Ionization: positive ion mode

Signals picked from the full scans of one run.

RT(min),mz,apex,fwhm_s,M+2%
10.58,144.984,1.9e6,2,-
10.58,103.956,1.0e6,2,43
10.58,146.982,8.3e5,2,-
10.58,413.266,7.0e4,3,-
10.58,145.984,5.8e4,2,-
10.58,361.235,3.0e4,3,-
10.58,493.313,1.1e5,2,-
10.58,449.286,9.7e4,2,-
10.58,537.339,9.2e4,2,-
10.58,405.261,7.8e4,3,-
10.58,581.365,7.0e4,2,5
10.58,625.389,4.8e4,2,-
10.58,118.122,3.2e4,6,-
10.58,669.415,2.5e4,2,-
10.59,124.088,6.0e5,6,-
10.59,165.112,4.6e4,2,-
10.59,125.086,4.3e4,7,-
10.59,247.167,2.7e5,1,-
10.59,349.182,1.8e5,2,-
10.59,261.130,1.3e5,2,-
10.59,305.158,1.2e5,2,-
10.59,309.088,5.2e4,1,-
10.59,393.208,4.9e4,2,-
10.59,432.167,4.0e4,1,-
10.59,437.235,3.6e4,1,-
10.59,110.071,2.4e4,1,-
10.60,782.565,5.3e5,2,21
10.60,804.548,3.8e5,1,-
10.60,808.578,1.7e5,2,-
10.60,780.550,1.5e5,1,-
10.60,806.564,1.4e5,2,-
10.60,230.141,1.2e5,2,-
10.60,830.563,1.0e5,1,31
10.60,836.664,3.2e4,1,-
10.60,756.546,2.9e4,2,-
10.60,754.536,2.7e4,2,-
10.60,214.918,6.2e5,2,-
10.60,760.580,1.4e5,2,-
10.60,239.966,1.1e5,1,-
10.60,758.564,1.1e5,2,-
